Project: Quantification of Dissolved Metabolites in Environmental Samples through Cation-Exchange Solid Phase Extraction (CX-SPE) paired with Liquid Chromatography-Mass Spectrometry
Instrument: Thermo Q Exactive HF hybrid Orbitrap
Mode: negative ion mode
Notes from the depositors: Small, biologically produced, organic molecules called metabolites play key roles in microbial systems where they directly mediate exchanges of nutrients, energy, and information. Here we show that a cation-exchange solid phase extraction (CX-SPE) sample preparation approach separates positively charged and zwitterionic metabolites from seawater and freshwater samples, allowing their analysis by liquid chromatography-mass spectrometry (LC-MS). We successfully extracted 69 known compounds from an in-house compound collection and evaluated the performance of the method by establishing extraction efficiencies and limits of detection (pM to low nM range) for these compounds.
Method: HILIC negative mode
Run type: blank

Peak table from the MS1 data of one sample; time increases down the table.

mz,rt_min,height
210.932,9.48,3.5e5
288.910,9.48,1.7e5
96.969,9.48,1.6e5
196.065,9.48,1.4e5
167.053,9.48,1.3e5
132.867,9.48,1.3e5
224.013,9.48,1.2e5
209.934,9.48,9.0e4
92.927,9.48,6.8e4
268.902,9.48,6.1e4
171.831,9.48,6.0e4
167.836,9.48,6.0e4
226.010,9.48,5.2e4
211.931,9.48,4.8e4
94.924,9.48,4.8e4
188.094,9.48,4.6e4
177.981,9.50,2.5e5
149.060,9.50,6.7e4
61.036,9.50,6.3e4
98.966,9.50,5.6e4
74.961,9.50,5.0e4
137.046,9.50,4.7e4
127.897,9.50,4.7e4
244.175,9.50,4.5e4
109.051,9.50,4.4e4
364.890,9.52,4.6e4
134.894,9.52,4.6e4
121.029,9.53,2.8e5
193.050,9.53,1.1e5
293.013,9.53,9.4e4
146.002,9.53,5.7e4
212.874,9.53,4.2e4
243.172,9.55,3.6e5
241.011,9.55,3.4e5
132.029,9.55,2.1e5
197.020,9.55,1.5e5
246.008,9.55,6.6e4
61.004,9.55,5.7e4
94.997,9.55,5.1e4
212.133,9.55,4.9e4
329.125,9.55,4.5e4
243.100,9.56,4.8e4
211.074,9.56,4.3e4
136.051,9.58,3.5e5
163.062,9.58,3.5e5
148.051,9.58,3.1e5
134.035,9.58,3.1e5
122.035,9.58,2.3e5
124.051,9.58,2.3e5
147.067,9.58,2.0e5
65.997,9.58,1.8e5
175.062,9.58,1.5e5
90.009,9.58,1.3e5
121.040,9.58,1.2e5
190.073,9.58,1.1e5
93.008,9.58,1.1e5
133.040,9.58,1.0e5
111.019,9.58,1.0e5
172.062,9.58,9.4e4
99.044,9.58,9.3e4
322.065,9.58,8.9e4
135.067,9.58,8.8e4
210.078,9.58,8.7e4
134.072,9.58,8.7e4
102.946,9.58,6.6e4
76.003,9.58,5.2e4
193.073,9.58,4.8e4
143.034,9.59,2.8e5
82.960,9.59,1.7e5
284.942,9.61,1.8e5
362.920,9.61,8.4e4
112.971,9.61,5.9e4
167.053,9.63,1.2e5
142.939,9.63,5.1e4
78.973,9.64,4.9e4
291.992,9.64,4.6e4
135.044,9.66,2.8e5
114.935,9.67,1.6e5
61.010,9.69,5.0e4
61.027,9.70,6.7e4
167.053,9.75,1.1e5
215.997,9.75,1.0e5
61.027,9.75,6.8e4
78.966,9.80,2.2e5
136.936,9.80,6.7e4
94.997,9.80,5.6e4
204.913,9.80,4.4e4
61.027,9.85,5.9e4
124.001,9.85,5.1e4
223.025,9.85,4.4e4
95.024,9.86,3.4e5
124.051,9.86,3.3e5
149.046,9.86,3.0e5
178.062,9.86,2.9e5
146.965,9.86,2.9e5
138.067,9.86,2.9e5
216.089,9.86,2.9e5
187.062,9.86,2.9e5
184.062,9.86,2.8e5
108.056,9.86,2.8e5
79.956,9.86,2.8e5
161.046,9.86,2.7e5
148.952,9.86,2.7e5
93.008,9.86,2.7e5
225.090,9.86,2.6e5
160.051,9.86,2.6e5
80.011,9.86,2.6e5
119.024,9.86,2.6e5
185.083,9.86,2.5e5
201.078,9.86,2.4e5
134.072,9.86,2.4e5
191.094,9.86,2.4e5
190.073,9.86,2.3e5
158.072,9.86,2.2e5
97.040,9.86,2.2e5
149.083,9.86,2.1e5
254.117,9.86,2.1e5
94.040,9.86,2.0e5
165.078,9.86,2.0e5
137.035,9.86,2.0e5
178.073,9.86,1.9e5
158.047,9.86,1.9e5
183.067,9.86,1.9e5
215.105,9.86,1.9e5
146.035,9.86,1.9e5
174.078,9.86,1.9e5
172.991,9.86,1.9e5
135.056,9.86,1.8e5
94.004,9.86,1.8e5
72.992,9.86,1.8e5
228.089,9.86,1.8e5
116.024,9.86,1.8e5
84.019,9.86,1.8e5
152.046,9.86,1.8e5
210.079,9.86,1.7e5
204.089,9.86,1.7e5
174.067,9.86,1.6e5
201.089,9.86,1.6e5
151.062,9.86,1.6e5
181.992,9.86,1.6e5
164.046,9.86,1.6e5
139.051,9.86,1.6e5
161.083,9.86,1.6e5
114.935,9.86,1.5e5
137.986,9.86,1.5e5
111.019,9.86,1.5e5
199.074,9.86,1.5e5
203.094,9.86,1.5e5
205.073,9.86,1.5e5
188.057,9.86,1.5e5
230.105,9.86,1.4e5
104.025,9.86,1.4e5
126.066,9.86,1.4e5
249.971,9.86,1.4e5
215.094,9.86,1.4e5
138.030,9.86,1.4e5
193.073,9.86,1.4e5
228.034,9.86,1.4e5
214.110,9.86,1.3e5
152.082,9.86,1.3e5
127.050,9.86,1.3e5
156.996,9.86,1.3e5
140.046,9.86,1.3e5
211.074,9.86,1.3e5
88.987,9.86,1.3e5
154.062,9.86,1.3e5
224.094,9.86,1.3e5
203.057,9.86,1.3e5
219.089,9.86,1.3e5
239.106,9.86,1.3e5
164.082,9.86,1.3e5
188.094,9.86,1.2e5
176.083,9.86,1.2e5
95.060,9.86,1.2e5
257.116,9.86,1.2e5
113.035,9.86,1.2e5
112.051,9.86,1.2e5
241.085,9.86,1.2e5
110.071,9.86,1.2e5
255.101,9.86,1.2e5
191.057,9.86,1.2e5
232.084,9.86,1.2e5
162.078,9.86,1.1e5
117.019,9.86,1.1e5
63.991,9.86,1.1e5
218.105,9.86,1.1e5
217.073,9.86,1.1e5
150.030,9.86,1.1e5
237.090,9.86,1.1e5
139.062,9.86,1.1e5
123.019,9.86,1.1e5
151.051,9.86,1.1e5
102.055,9.86,1.0e5
120.020,9.86,1.0e5
180.077,9.86,9.9e4
226.109,9.86,9.9e4
156.056,9.86,9.9e4
155.036,9.86,9.7e4
242.105,9.86,9.5e4
110.043,9.86,9.5e4
243.101,9.86,9.4e4
141.066,9.86,9.4e4
218.069,9.86,9.3e4
98.035,9.86,9.1e4
176.057,9.86,9.0e4
182.994,9.86,9.0e4
240.101,9.86,8.9e4
142.040,9.86,8.8e4
126.030,9.86,8.8e4
227.105,9.86,8.6e4
162.030,9.86,8.4e4
158.035,9.86,8.3e4
244.084,9.86,8.2e4
240.089,9.86,8.2e4
229.085,9.86,8.1e4
137.046,9.86,8.0e4
108.032,9.86,7.8e4
197.083,9.86,7.7e4
348.870,9.86,7.7e4
182.047,9.86,7.7e4
346.873,9.86,7.7e4
176.046,9.86,7.6e4
99.055,9.86,7.2e4
93.017,9.86,7.2e4
177.041,9.86,7.1e4
215.056,9.86,7.1e4
269.116,9.86,6.8e4
192.078,9.86,6.7e4
187.073,9.86,6.7e4
109.051,9.86,6.7e4
112.040,9.86,6.4e4
252.101,9.86,6.4e4
155.046,9.86,6.4e4
184.991,9.86,6.4e4
153.030,9.86,6.3e4
184.007,9.86,6.2e4
141.030,9.86,5.5e4
251.106,9.86,5.5e4
149.071,9.86,5.4e4
227.069,9.86,5.4e4
112.014,9.86,5.3e4
231.089,9.86,5.3e4
115.050,9.86,5.3e4
115.029,9.86,5.2e4
222.078,9.86,5.1e4
190.062,9.86,5.0e4
228.070,9.86,4.9e4
239.113,9.86,4.7e4
234.100,9.86,4.5e4
137.071,9.86,4.5e4
253.086,9.86,4.4e4
196.025,9.86,4.4e4
79.029,9.86,4.4e4
244.121,9.86,4.2e4
125.035,9.88,1.4e5
89.014,9.88,9.4e4
235.954,9.89,1.4e5
226.074,9.89,6.2e4
76.987,9.89,5.5e4
84.027,9.89,4.6e4
157.012,9.91,4.2e4
61.115,9.93,2.0e5
227.640,9.93,4.4e4
211.280,9.93,4.4e4
87.019,9.94,2.4e5
118.014,9.98,1.5e5
135.029,9.98,8.2e4
216.993,9.99,7.8e4
61.027,10.01,6.2e4
113.060,10.01,5.9e4
114.935,10.04,1.6e5
163.040,10.04,6.5e4
270.996,10.06,2.3e5
167.053,10.06,1.1e5
207.030,10.06,1.0e5
339.905,10.06,6.8e4
138.981,10.06,6.5e4
183.983,10.06,4.8e4
195.016,10.06,4.2e4
198.008,10.07,4.8e4
212.019,10.10,5.5e4
90.009,10.14,1.5e5
79.029,10.14,4.4e4
209.024,10.15,5.1e4
61.017,10.17,1.1e5
79.956,10.18,1.8e5
210.008,10.18,7.0e4
229.018,10.18,5.3e4
287.912,10.18,4.9e4
212.131,10.18,4.7e4
184.002,10.20,8.6e4
197.083,10.22,4.5e4
227.105,10.22,4.2e4
164.066,10.22,4.2e4
190.976,10.23,4.6e4
212.020,10.25,5.7e4
132.020,10.25,4.6e4
148.062,10.25,4.2e4
125.899,10.26,1.1e5
76.987,10.26,6.8e4
215.998,10.26,4.3e4
173.082,10.30,2.8e5
177.991,10.30,6.7e4
203.031,10.30,5.0e4
251.995,10.31,1.5e5
184.991,10.31,1.1e5
163.040,10.31,9.5e4
313.932,10.31,7.2e4
206.015,10.31,5.6e4
207.030,10.33,2.3e5
185.083,10.33,1.2e5
210.497,10.33,7.6e4
441.102,10.33,6.1e4
291.988,10.33,5.6e4
76.003,10.33,5.4e4
172.070,10.33,4.3e4
166.014,10.34,2.5e5
66.009,10.34,2.4e5
94.997,10.34,4.9e4
123.901,10.36,2.3e5
108.019,10.36,1.8e5
61.002,10.36,6.8e4
403.979,10.36,4.3e4
191.035,10.37,1.4e5
147.045,10.37,1.3e5
134.072,10.37,7.2e4
112.998,10.37,6.8e4
217.997,10.37,5.9e4
118.050,10.37,5.8e4
61.027,10.37,5.2e4
178.985,10.37,4.2e4
95.984,10.37,4.2e4
188.094,10.39,5.3e4
152.993,10.39,5.3e4
94.963,10.39,4.8e4
167.053,10.41,1.0e5
199.964,10.42,5.4e4
79.956,10.45,1.5e5
271.040,10.45,5.0e4
93.034,10.47,2.4e5
203.002,10.47,8.1e4
61.004,10.47,6.3e4
61.027,10.47,4.9e4
537.214,10.47,4.5e4
229.029,10.49,7.1e4
202.018,10.49,6.5e4
167.053,10.50,8.3e4
179.997,10.52,1.8e5
205.997,10.52,1.4e5
201.015,10.54,1.0e5
227.636,10.54,4.6e4
97.971,10.55,1.3e5
202.499,10.55,1.1e5
307.065,10.55,7.6e4
241.085,10.55,5.3e4
79.956,10.58,2.2e5
180.953,10.58,5.8e4
127.025,10.58,5.6e4
135.968,10.58,5.0e4
202.002,10.60,9.3e4
269.942,10.60,7.6e4
157.950,10.60,4.4e4
114.935,10.62,1.2e5
339.121,10.62,4.5e4
221.024,10.63,1.4e5
167.053,10.63,9.6e4
200.002,10.63,8.9e4
96.984,10.65,2.2e5
108.019,10.65,1.7e5
128.034,10.65,6.0e4
61.027,10.65,4.8e4
108.995,10.66,4.4e4
195.030,10.68,8.0e4
114.004,10.70,4.7e4
132.020,10.70,4.3e4
227.640,10.70,4.2e4
122.002,10.71,7.7e4
198.989,10.71,6.1e4
229.018,10.71,5.2e4
165.040,10.73,9.3e4
223.003,10.78,1.6e5
94.997,10.78,5.3e4
184.007,10.78,4.5e4
247.029,10.79,4.4e4
140.071,10.82,1.3e5
312.012,10.89,1.5e5
135.044,10.89,9.2e4
179.035,10.89,8.6e4
61.027,10.92,5.2e4
71.013,10.94,2.3e5
155.946,10.95,2.3e5
202.997,10.99,9.6e4
225.999,11.00,1.2e5
88.039,11.02,4.9e4
150.067,11.03,3.5e5
107.024,11.03,3.0e5
147.067,11.03,2.7e5
90.009,11.03,2.5e5
162.067,11.03,2.5e5
65.997,11.03,2.4e5
